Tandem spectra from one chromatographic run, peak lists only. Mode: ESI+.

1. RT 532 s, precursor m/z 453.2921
{"mz": [453.2898, 371.3014, 133.0873, 437.2327, 369.2992, 377.2148, 375.1909, 370.3016, 333.1932, 450.7882, 177.1164],
 "intensity": [1000, 105, 75, 66, 65, 57, 53, 51, 44, 42, 39]}

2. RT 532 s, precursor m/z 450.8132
{"mz": [369.2970, 370.2986, 371.3031, 428.2712, 177.1094, 333.1909, 144.0784, 133.0845],
 "intensity": [1000, 317, 59, 36, 33, 28, 27, 25]}

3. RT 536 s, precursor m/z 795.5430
{"mz": [795.5415],
 "intensity": [1000]}

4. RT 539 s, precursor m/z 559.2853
{"mz": [559.2840, 479.3360, 439.3352, 177.1086],
 "intensity": [1000, 52, 47, 47]}

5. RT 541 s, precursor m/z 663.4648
{"mz": [663.4648, 661.4208],
 "intensity": [1000, 10]}

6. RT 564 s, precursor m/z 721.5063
{"mz": [721.5056, 283.2576],
 "intensity": [1000, 43]}

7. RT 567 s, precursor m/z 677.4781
{"mz": [677.4796, 178.1181],
 "intensity": [1000, 11]}

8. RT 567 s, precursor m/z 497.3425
{"mz": [497.3412],
 "intensity": [1000]}

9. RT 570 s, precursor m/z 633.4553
{"mz": [633.4536, 633.3608],
 "intensity": [1000, 21]}

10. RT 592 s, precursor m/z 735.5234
{"mz": [735.5240],
 "intensity": [1000]}

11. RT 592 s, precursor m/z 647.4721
{"mz": [647.4720, 133.0845],
 "intensity": [1000, 29]}

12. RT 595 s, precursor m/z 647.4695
{"mz": [647.4677],
 "intensity": [1000]}

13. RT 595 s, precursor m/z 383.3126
{"mz": [383.3126, 368.3864, 338.3764, 350.3787],
 "intensity": [1000, 209, 62, 46]}

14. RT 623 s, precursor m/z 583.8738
{"mz": [583.8727, 311.2937, 312.2983, 313.3019, 177.1160],
 "intensity": [1000, 818, 305, 122, 91]}

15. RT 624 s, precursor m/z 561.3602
{"mz": [561.3581, 311.2941, 312.2983, 377.2160, 558.3975],
 "intensity": [1000, 483, 194, 72, 70]}

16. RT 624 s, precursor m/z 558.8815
{"mz": [311.2940, 312.2969, 313.2995, 281.2970, 311.3493, 166.0898, 556.4028],
 "intensity": [1000, 265, 67, 63, 47, 46, 46]}

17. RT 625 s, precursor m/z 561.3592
{"mz": [561.3585, 311.2923, 312.2968, 559.4099, 313.2945, 558.3995, 281.2930, 543.3425, 144.0756, 177.1110],
 "intensity": [1000, 612, 218, 133, 66, 61, 56, 56, 46, 44]}

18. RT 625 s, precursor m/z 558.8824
{"mz": [311.2938, 312.2967, 177.1131, 333.1887, 377.2185, 144.0766],
 "intensity": [1000, 251, 75, 62, 53, 44]}

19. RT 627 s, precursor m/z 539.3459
{"mz": [539.3472, 311.2937, 312.2971, 144.0778, 133.0827, 177.1102],
 "intensity": [1000, 887, 359, 73, 53, 53]}

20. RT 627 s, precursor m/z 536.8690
{"mz": [311.2942, 312.2963, 377.2147, 166.0872, 144.0809, 133.0860, 177.1091],
 "intensity": [1000, 197, 73, 48, 47, 45, 44]}

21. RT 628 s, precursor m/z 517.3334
{"mz": [517.3323, 311.2941, 312.2982, 514.3804, 515.3854, 479.2708],
 "intensity": [1000, 501, 171, 147, 114, 83]}

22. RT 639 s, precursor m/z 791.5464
{"mz": [791.5480, 311.2968],
 "intensity": [1000, 45]}

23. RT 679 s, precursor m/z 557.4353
{"mz": [557.4355],
 "intensity": [1000]}

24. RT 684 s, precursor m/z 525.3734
{"mz": [525.3734],
 "intensity": [1000]}

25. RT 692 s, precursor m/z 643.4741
{"mz": [643.4723, 641.4477, 640.4429, 640.9525],
 "intensity": [1000, 61, 54, 44]}

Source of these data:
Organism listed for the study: Homo sapiens
Mass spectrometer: maXis
Sample: material: child mattress dust; health: no asthma
Dataset: Mattress Dust
Keywords: asthma
Repository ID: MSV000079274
